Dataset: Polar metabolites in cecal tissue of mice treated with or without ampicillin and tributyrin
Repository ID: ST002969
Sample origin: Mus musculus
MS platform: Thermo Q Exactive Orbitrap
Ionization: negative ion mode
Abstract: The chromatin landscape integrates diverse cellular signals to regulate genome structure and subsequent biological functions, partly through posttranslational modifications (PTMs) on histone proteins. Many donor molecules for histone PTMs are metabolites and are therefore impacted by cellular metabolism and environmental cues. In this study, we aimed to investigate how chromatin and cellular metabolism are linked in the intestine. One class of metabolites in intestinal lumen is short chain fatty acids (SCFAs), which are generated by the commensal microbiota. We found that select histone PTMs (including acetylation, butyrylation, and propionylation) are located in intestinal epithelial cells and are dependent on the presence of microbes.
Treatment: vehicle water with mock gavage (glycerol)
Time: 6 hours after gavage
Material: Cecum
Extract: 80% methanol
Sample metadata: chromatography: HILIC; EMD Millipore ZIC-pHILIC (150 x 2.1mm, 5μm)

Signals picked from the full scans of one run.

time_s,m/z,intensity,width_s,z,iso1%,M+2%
615,256.086,3.0e5,208,-,-,-
615,150.023,1.8e5,19,-,-,-
615,99.020,8.6e4,11,-,-,-
615,114.024,8.0e4,23,-,-,-
617,242.078,4.4e5,17,-,-,-
617,283.068,8.9e4,17,-,-,-
617,131.091,5.6e4,8,-,-,-
617,192.998,4.7e4,13,-,-,-
619,115.021,2.8e5,29,-,-,-
619,89.079,1.2e5,32,-,-,-
621,88.998,4.4e5,17,-,-,-
621,120.057,9.9e4,8,-,-,-
623,175.025,1.1e5,23,-,-,-
623,61.008,8.4e4,11,-,-,-
623,121.052,8.2e4,8,-,-,-
623,60.977,8.1e4,17,-,-,-
623,367.084,7.1e4,15,-,-,-
623,143.071,5.3e4,29,-,-,-
623,461.094,1.1e5,17,1,20,4
623,490.157,6.1e4,15,1,27,-
627,270.070,2.0e5,17,-,-,-
627,403.306,4.4e4,27,-,-,-
629,149.047,1.3e5,8,-,-,-
629,215.129,8.1e4,31,-,-,-
629,391.065,8.0e4,11,-,-,-
629,78.959,6.0e4,23,-,-,-
629,165.040,5.8e4,40,-,-,-
629,129.014,5.7e4,21,-,-,-
629,114.056,5.1e4,8,-,-,-
629,226.996,5.0e4,35,-,-,-
629,148.033,4.9e4,35,-,-,-
629,443.108,6.4e4,11,1,13,3
631,145.052,3.2e5,17,-,-,-
631,66.010,2.9e5,8,-,-,-
631,121.052,2.0e5,6,-,-,-
631,68.014,1.9e5,15,-,-,-
631,65.998,1.9e5,13,-,-,-
631,136.052,1.8e5,6,-,-,-
631,150.042,1.7e5,15,-,-,-
631,131.036,1.6e5,8,-,-,-
